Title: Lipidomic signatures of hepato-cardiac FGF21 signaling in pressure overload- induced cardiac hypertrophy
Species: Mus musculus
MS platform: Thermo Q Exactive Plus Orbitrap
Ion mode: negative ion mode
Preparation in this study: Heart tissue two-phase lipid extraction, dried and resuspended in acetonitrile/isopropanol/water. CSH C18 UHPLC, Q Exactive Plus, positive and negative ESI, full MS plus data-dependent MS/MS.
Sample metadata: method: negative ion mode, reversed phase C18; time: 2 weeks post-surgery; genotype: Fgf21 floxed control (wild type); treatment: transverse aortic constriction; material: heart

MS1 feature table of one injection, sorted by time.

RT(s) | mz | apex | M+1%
536 | 245.0038 | 8.6e4 | -
536 | 579.0279 | 8.4e4 | -
536 | 369.0364 | 8.3e4 | -
536 | 271.0012 | 6.6e4 | -
537 | 621.0380 | 9.4e4 | -
537 | 497.0612 | 7.3e4 | -
537 | 467.0339 | 7.3e4 | -
538 | 323.0138 | 1.5e5 | -
538 | 152.9955 | 9.8e4 | -
538 | 333.0185 | 9.4e4 | -
538 | 194.9877 | 7.5e4 | -
538 | 223.0193 | 7.3e4 | -
538 | 643.0408 | 7.2e4 | -
538 | 401.0425 | 6.7e4 | -
538 | 187.9772 | 1.6e5 | -
538 | 575.0527 | 8.2e4 | -
538 | 453.0186 | 7.7e4 | -
538 | 342.8555 | 7.2e4 | -
539 | 301.0118 | 8.6e4 | -
539 | 249.0155 | 7.6e4 | -
539 | 240.9905 | 6.5e4 | -
539 | 435.0276 | 8.9e4 | -
539 | 206.9416 | 7.3e4 | -
539 | 380.9999 | 6.7e4 | -
539 | 607.0228 | 6.5e4 | -
540 | 923.4745 | 1.1e5 | 71
540 | 162.9975 | 1.0e5 | -
540 | 875.4726 | 9.8e4 | -
540 | 451.0393 | 9.6e4 | -
540 | 763.5123 | 7.5e4 | -
540 | 495.0458 | 7.2e4 | -
540 | 481.0301 | 7.2e4 | -
540 | 353.0049 | 6.4e4 | -
541 | 787.5502 | 1.5e5 | -
541 | 777.5544 | 1.4e5 | -
541 | 160.8914 | 1.4e5 | -
541 | 795.5523 | 1.2e5 | -
541 | 339.0086 | 1.0e5 | -
541 | 487.0207 | 9.6e4 | -
541 | 200.9391 | 7.7e4 | -
542 | 159.8926 | 1.4e5 | -
542 | 373.0109 | 1.4e5 | -
542 | 156.8935 | 1.3e5 | -
542 | 745.5439 | 1.2e5 | -
542 | 365.0249 | 9.7e4 | -
542 | 161.8928 | 8.9e4 | -
542 | 190.8873 | 8.8e4 | -
542 | 212.9972 | 7.4e4 | -
542 | 162.8922 | 2.1e5 | -
542 | 872.5649 | 1.6e5 | 59
542 | 421.0121 | 8.3e4 | -
542 | 185.0021 | 7.1e4 | -
542 | 335.0141 | 6.9e4 | -
543 | 866.5932 | 2.0e5 | 55
543 | 874.4707 | 1.2e5 | -
543 | 750.5659 | 9.0e4 | -
543 | 152.9955 | 8.6e4 | -
543 | 171.9457 | 7.8e4 | -
543 | 245.0040 | 7.7e4 | -
543 | 531.0270 | 7.5e4 | -
543 | 577.0125 | 7.2e4 | -
543 | 683.0347 | 6.8e4 | -
544 | 173.9250 | 2.3e5 | -
544 | 220.8867 | 1.4e5 | -
544 | 922.4757 | 1.1e5 | -
544 | 293.1763 | 9.2e4 | -
544 | 741.5812 | 8.3e4 | -
544 | 299.0162 | 6.5e4 | -
545 | 952.5079 | 2.7e5 | -
545 | 501.0365 | 9.8e4 | -
545 | 265.0106 | 8.6e4 | -
545 | 230.9879 | 8.5e4 | -
545 | 287.0126 | 7.9e4 | -
545 | 920.5599 | 6.7e4 | -
545 | 842.5926 | 2.0e5 | -
545 | 192.9278 | 1.8e5 | -
545 | 202.9388 | 1.1e5 | -
545 | 276.9916 | 7.1e4 | -
546 | 846.4449 | 1.8e5 | -
546 | 353.0247 | 1.1e5 | -
546 | 419.0330 | 1.0e5 | -
546 | 821.5665 | 9.7e4 | 75
546 | 369.0363 | 8.0e4 | -
546 | 169.0858 | 6.7e4 | -
547 | 803.6213 | 3.7e5 | -
547 | 850.5612 | 3.6e5 | 57
547 | 918.5547 | 3.1e5 | 69
547 | 847.4422 | 2.9e5 | 40
547 | 226.9943 | 1.2e5 | -
547 | 308.9982 | 8.3e4 | -
547 | 535.0220 | 7.4e4 | -
547 | 307.0023 | 6.7e4 | -
547 | 805.3271 | 6.5e4 | -
548 | 798.4405 | 3.8e5 | 52
548 | 1458.0910 | 2.9e5 | 93
548 | 250.9947 | 1.2e5 | -
548 | 1236.0242 | 1.1e5 | 75
548 | 843.5951 | 1.1e5 | -
548 | 164.8942 | 1.1e5 | -
548 | 212.9972 | 8.9e4 | -
